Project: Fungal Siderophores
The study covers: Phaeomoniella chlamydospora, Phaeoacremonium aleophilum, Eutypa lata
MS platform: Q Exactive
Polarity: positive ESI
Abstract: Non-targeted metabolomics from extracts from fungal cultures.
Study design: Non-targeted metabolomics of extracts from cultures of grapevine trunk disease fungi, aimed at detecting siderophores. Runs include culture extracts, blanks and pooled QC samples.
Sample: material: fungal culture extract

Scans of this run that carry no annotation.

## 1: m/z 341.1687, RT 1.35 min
|Mass|Relative|
|-----|-----|
|236.0897|100|
|341.1689|51|
|281.1232|42|
|266.0993|11|
|280.1156|9|
|135.0421|5|
|180.0633|5|
|281.0922|3|
|264.1201|2|

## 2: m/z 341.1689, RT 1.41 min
|Mass|Relative|
|-----|-----|
|236.0898|100|
|341.1688|53|
|281.1234|41|
|266.0995|14|
|280.1163|10|
|264.1202|6|
|169.0715|4|
|135.0418|4|
|180.0638|2|

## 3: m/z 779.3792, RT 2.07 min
|Mass|Relative|
|-----|-----|
|98.0967|100|
|779.3769|28|
|509.2171|13|
|91.9124|12|
|397.1680|11|
|132.0730|7|
|119.1321|6|

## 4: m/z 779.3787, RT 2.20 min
|Mass|Relative|
|-----|-----|
|98.0966|100|
|779.3772|21|
|509.2202|18|
|554.0914|5|
|91.9135|4|
|563.9409|4|
|397.1683|4|
|315.0476|4|
|74.0216|3|
|145.0197|3|
|89.0028|3|
|53.0711|3|

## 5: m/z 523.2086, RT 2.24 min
|Mass|Relative|
|-----|-----|
|523.2098|100|
|281.0925|13|
|363.1351|11|
|293.0924|11|
|299.1027|7|
|345.1239|7|
|311.1028|5|
|226.0507|3|
|169.0291|3|
|308.0918|3|
|381.1458|3|
|264.0662|3|
|181.0281|3|
|275.0818|3|
|393.1458|3|
|56.9654|3|
|411.1554|2|
|199.0391|2|
|236.0724|2|
|263.0819|2|
|375.1353|2|
|357.1232|2|

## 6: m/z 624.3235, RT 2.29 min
|Mass|Relative|
|-----|-----|
|140.0685|100|
|144.1023|19|
|624.3242|11|
|74.0969|4|
|256.1554|3|

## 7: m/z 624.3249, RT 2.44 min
|Mass|Relative|
|-----|-----|
|144.1022|100|
|624.3233|65|
|114.0915|20|
|70.0655|7|
|268.1934|6|
|166.8073|6|
|91.9104|6|
|256.1559|6|
|53.9075|4|
|194.8830|4|

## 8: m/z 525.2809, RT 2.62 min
|Mass|Relative|
|-----|-----|
|158.1180|100|
|525.2817|39|
|318.1707|16|
|363.2264|6|

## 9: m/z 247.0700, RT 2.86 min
|Mass|Relative|
|-----|-----|
|191.0108|100|
|247.0734|49|
|83.0494|32|
|229.0630|29|
|173.0002|9|
|129.0103|5|
|95.0129|3|
|145.0052|2|
|109.0286|2|
|147.0806|2|
|155.0342|2|

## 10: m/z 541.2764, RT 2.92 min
|Mass|Relative|
|-----|-----|
|318.1704|100|
|541.2767|29|
|480.2245|17|
|113.0598|11|
|158.0815|7|
|156.1021|6|
|91.9112|3|
|81.0338|3|
|262.1066|2|

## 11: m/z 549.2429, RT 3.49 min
|Mass|Relative|
|-----|-----|
|236.0896|100|
|549.2431|96|
|488.1901|52|
|489.1982|48|
|343.1166|14|
|296.1106|7|
|472.1979|7|
|250.1049|3|
|294.0960|3|
|103.0390|3|
|168.0636|3|
|128.0475|2|
|388.1363|2|
|173.1275|2|

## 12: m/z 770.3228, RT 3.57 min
|Mass|Relative|
|-----|-----|
|175.0344|100|
|145.0239|20|
|529.2289|11|
|62.9823|9|
|399.1635|9|
|700.7292|6|
|376.2309|6|
|641.9597|6|
|166.8940|6|
|688.2978|5|
|71.9713|4|

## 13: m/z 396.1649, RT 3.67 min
|Mass|Relative|
|-----|-----|
|396.1653|100|
|91.9113|12|
|127.0389|10|
|86.0605|9|
|373.7450|8|
|104.9674|7|
|57.9820|6|

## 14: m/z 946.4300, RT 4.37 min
|Mass|Relative|
|-----|-----|
|81.0338|100|
|286.1436|44|
|304.1544|40|
|53.0392|7|
|398.1989|6|
|206.1176|6|
|70.0658|5|
|888.3771|5|
|722.1594|4|
|416.7073|4|
|199.1212|4|
|55.9013|3|

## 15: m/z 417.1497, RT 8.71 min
|Mass|Relative|
|-----|-----|
|417.1501|100|
|158.9668|36|
|62.9823|23|
|355.1500|13|
|327.1545|13|
|118.9717|9|
|176.9774|6|
|311.1594|5|
|289.1762|4|
|329.1707|4|
|132.9874|3|
|104.9923|3|
|112.9975|3|
|130.9717|2|
|271.1644|2|
|160.9819|1|
|283.1641|1|
|86.9821|1|

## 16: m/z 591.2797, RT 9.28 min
|Mass|Relative|
|-----|-----|
|591.2800|100|
|397.1851|47|
|217.0836|13|
|284.9609|3|
|346.9041|3|
|196.0534|3|
|500.6776|3|
|194.8092|3|
|92.1182|2|

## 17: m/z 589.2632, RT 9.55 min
|Mass|Relative|
|-----|-----|
|589.2631|100|
|217.0844|26|
|395.1676|16|
|234.0999|4|
|315.1040|4|
|104.1072|3|
|140.0285|3|

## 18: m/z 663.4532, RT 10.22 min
|Mass|Relative|
|-----|-----|
|495.2670|100|
|663.4553|95|
|383.1418|66|
|439.2038|47|
|57.0705|46|
|522.4570|41|
|327.0777|36|
|551.3311|34|
|607.3931|22|
|95.0860|7|
|251.0471|7|
|73.0286|6|
|71.0861|6|
|649.8405|6|
|89.0602|6|
|133.0860|6|
|521.4609|6|
|81.0699|6|
|67.0636|5|
|50.0477|4|
|71.9882|4|

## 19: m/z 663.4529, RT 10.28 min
|Mass|Relative|
|-----|-----|
|663.4562|100|
|495.2666|89|
|383.1424|54|
|439.2035|49|
|57.0705|46|
|551.3299|34|
|327.0780|34|
|522.4609|29|
|607.3936|21|
|89.0601|6|
|83.0857|6|
|71.0859|6|
|81.0703|5|
|600.4532|4|
|262.8109|4|
|400.8125|4|
|69.0704|4|
|96.9335|4|

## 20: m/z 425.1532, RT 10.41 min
|Mass|Relative|
|-----|-----|
|425.1538|100|
|363.1526|33|
|62.9823|27|
|337.1728|22|
|381.1628|13|
|355.1848|8|
|335.1572|8|
|353.1673|7|
|170.9648|7|
|100.9588|6|
|118.9718|2|
|313.1760|2|
|100.1191|2|
|355.1451|2|
|181.0849|2|

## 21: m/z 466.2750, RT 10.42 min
|Mass|Relative|
|-----|-----|
|425.1539|100|
|171.0809|70|
|466.2707|31|
|363.1541|25|
|410.2117|22|
|296.2010|22|
|62.9824|21|
|381.1646|14|
|337.1745|10|
|252.1393|9|
|335.1574|8|
|355.1860|8|
|240.1391|7|
|170.9645|6|
|172.0843|3|
|91.9101|3|
|128.0625|2|
|119.0860|2|
|134.0597|2|

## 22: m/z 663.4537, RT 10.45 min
|Mass|Relative|
|-----|-----|
|495.2674|100|
|663.4568|90|
|439.2057|66|
|383.1411|60|
|57.0705|47|
|522.4619|41|
|551.3301|35|
|327.0791|34|
|607.3919|33|
|401.3011|25|
|89.0598|18|
|95.0856|9|
|451.4482|5|
|73.0289|5|
|353.1095|5|
|254.1335|5|
|62.0008|4|

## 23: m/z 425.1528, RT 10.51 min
|Mass|Relative|
|-----|-----|
|425.1537|100|
|363.1530|32|
|62.9823|29|
|337.1733|16|
|381.1629|15|
|355.1842|10|
|335.1568|10|
|170.9641|7|
|353.1698|4|
|259.2401|2|
|225.8102|2|
|111.9810|2|

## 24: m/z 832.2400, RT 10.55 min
|Mass|Relative|
|-----|-----|
|91.0576|100|
|299.0618|85|
|355.0713|82|
|239.0953|75|
|167.0558|53|
|285.0094|39|
|73.0472|38|
|225.0438|32|
|221.0843|20|
|359.0309|19|
|149.0456|18|
|114.0737|17|
|281.0521|12|
|89.0599|12|
|344.9774|12|
|373.0816|11|
|303.0204|5|
|268.9783|4|
|415.0381|4|
|190.0729|4|
|283.0311|3|
|266.9974|3|

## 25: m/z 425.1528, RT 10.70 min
|Mass|Relative|
|-----|-----|
|425.1541|100|
|363.1541|33|
|62.9823|32|
|337.1734|18|
|381.1622|12|
|355.1845|11|
|335.1585|11|
|170.9641|5|
|353.1677|4|
|421.1118|3|
|84.0223|3|
|158.9110|3|
|64.9791|2|
|54.0316|2|

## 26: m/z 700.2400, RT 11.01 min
|Mass|Relative|
|-----|-----|
|371.1020|100|
|355.0707|80|
|91.0575|79|
|299.0616|63|
|285.0096|54|
|445.1196|41|
|223.0640|34|
|73.0473|33|
|359.0292|32|
|225.0435|25|
|167.0556|22|
|297.0834|14|
|114.0740|13|
|373.0819|11|
|281.0535|11|
|429.0898|10|
|268.9787|9|
|149.0452|5|
|239.0956|4|
|371.1483|4|
|303.0215|3|
|299.0923|3|

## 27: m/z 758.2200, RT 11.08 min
|Mass|Relative|
|-----|-----|
|299.0617|100|
|91.0576|66|
|167.0557|62|
|359.0290|34|
|239.0955|32|
|73.0472|28|
|225.0435|25|
|149.0451|24|
|281.0515|14|
|355.0716|13|
|114.0738|11|
|221.0850|11|
|285.0104|10|
|344.9772|9|
|415.0393|8|
|429.0898|6|
|758.2249|6|
|190.0714|5|
|503.1089|5|

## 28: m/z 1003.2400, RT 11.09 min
|Mass|Relative|
|-----|-----|
|91.0576|100|
|73.0473|37|
|356.0710|26|
|167.0559|26|
|357.0679|24|
|301.0595|24|
|373.1007|23|
|299.0606|22|
|287.0078|22|
|285.0094|20|
|361.0278|20|
|374.1026|18|
|372.1037|17|
|300.0620|15|
|358.0695|15|
|93.0543|15|
|371.1002|14|
|355.0706|14|
|302.0596|13|
|114.0735|13|
|360.0310|12|
|286.0114|12|

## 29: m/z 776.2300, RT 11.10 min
|Mass|Relative|
|-----|-----|
|91.0576|100|
|299.0618|79|
|355.0707|79|
|371.1019|70|
|285.0098|53|
|73.0472|43|
|359.0291|42|
|223.0641|36|
|167.0557|31|
|225.0434|30|
|445.1206|26|
|114.0736|20|
|429.0896|17|
|149.0452|16|
|297.0826|16|
|281.0512|12|
|503.1083|11|
|268.9788|9|
|373.0813|7|
|303.0210|6|
|227.0226|5|
|283.0303|5|

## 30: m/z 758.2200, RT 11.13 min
|Mass|Relative|
|-----|-----|
|299.0619|100|
|91.0576|62|
|167.0557|57|
|359.0292|32|
|239.0955|29|
|225.0434|26|
|149.0452|26|
|73.0473|25|
|281.0510|13|
|344.9766|12|
|285.0111|11|
|355.0709|11|
|221.0851|10|
|114.0735|9|
|415.0381|9|
|758.2290|8|
|429.0914|8|
|503.1101|6|
|283.0327|6|
|190.0724|6|
|227.0232|5|
